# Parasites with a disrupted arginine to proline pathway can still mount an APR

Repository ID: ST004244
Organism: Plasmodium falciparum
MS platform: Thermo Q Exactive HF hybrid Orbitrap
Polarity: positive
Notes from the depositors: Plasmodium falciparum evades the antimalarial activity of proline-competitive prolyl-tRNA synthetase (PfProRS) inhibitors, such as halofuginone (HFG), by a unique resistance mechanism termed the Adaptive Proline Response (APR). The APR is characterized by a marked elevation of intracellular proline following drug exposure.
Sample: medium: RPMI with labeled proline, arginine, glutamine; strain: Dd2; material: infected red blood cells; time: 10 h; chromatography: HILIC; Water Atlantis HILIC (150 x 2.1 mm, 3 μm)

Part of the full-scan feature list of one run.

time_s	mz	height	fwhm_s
424	141.000	5.0e5	5
424	158.027	1.5e6	6
425	158.027	9.2e5	2
425	144.982	4.6e5	28
425	292.190	3.9e6	4
425	198.185	3.5e6	2
425	222.185	1.5e6	4
425	146.165	9.3e5	6
425	102.128	6.0e5	7
425	130.159	5.8e5	24
425	196.169	2.6e6	3
426	195.087	4.9e5	8
426	100.075	2.3e6	3
426	184.073	4.8e5	2
427	90.091	5.6e5	5
427	198.185	3.3e6	1
427	250.180	3.2e6	6
427	266.174	2.2e6	5
427	174.136	1.2e6	4
428	184.073	7.5e5	1
428	678.468	2.0e6	5
428	124.087	1.3e6	2
428	236.164	4.2e5	4
429	100.075	2.2e6	3
429	132.102	3.3e6	2
429	785.651	1.0e6	4
429	787.667	6.1e5	5
429	192.159	5.7e5	6
429	101.071	1.0e6	7
430	74.096	2.2e6	12
430	100.075	2.3e6	2
430	132.102	3.4e6	1
430	676.453	1.3e6	4
430	158.027	1.2e6	2
430	86.096	1.1e6	4
430	279.093	7.5e5	31
430	336.252	5.9e5	14
430	141.000	4.7e5	4
431	74.096	2.7e6	1
431	132.102	2.9e6	1
431	196.169	2.5e6	2
431	199.189	4.2e5	2
431	174.136	6.3e5	4
432	74.096	3.6e6	2
432	199.188	4.4e5	9
432	146.165	9.5e5	7
432	204.159	5.5e5	1
433	199.189	4.0e5	2
433	158.027	1.4e6	3
433	198.185	3.4e6	1
433	196.169	2.6e6	1
433	204.159	1.9e6	1
433	194.154	1.3e6	2
434	664.454	6.0e5	6
434	102.128	5.8e5	6
434	208.169	1.1e6	1
434	146.165	1.0e6	4
434	318.166	6.4e5	21
434	195.087	4.7e5	1
434	194.154	1.4e6	3
434	198.185	3.3e6	1
434	204.159	2.7e6	1
435	196.169	2.6e6	2
435	208.169	1.4e6	2
435	141.000	4.5e5	3
436	666.433	8.5e5	4
436	672.420	4.2e5	8
436	278.174	3.7e6	4
436	196.169	2.8e6	7
436	732.608	6.7e5	4
437	158.027	1.5e6	2
437	280.190	3.8e6	4
437	132.102	2.4e6	2
437	100.075	2.3e6	3
437	731.605	1.5e6	5
437	705.589	1.1e6	3
437	146.165	9.5e5	8
437	124.087	9.0e5	1
437	102.128	5.7e5	1
437	195.087	4.6e5	2
438	141.000	5.5e5	3
438	124.087	9.8e5	1
438	729.589	8.4e5	4
438	302.195	7.1e5	4
438	102.128	6.1e5	2
438	198.185	3.4e6	2
438	86.096	1.0e6	3
438	314.180	5.2e5	4
438	144.982	4.3e5	7
439	717.589	4.4e5	4
439	74.096	2.8e6	3
439	124.087	7.9e5	2
439	195.087	4.0e5	3
440	102.128	5.7e5	2
440	78.173	5.4e5	3
440	184.073	1.1e6	2
441	184.073	1.2e6	2
442	100.075	2.3e6	6
442	636.422	1.6e6	4
442	158.027	1.1e6	1
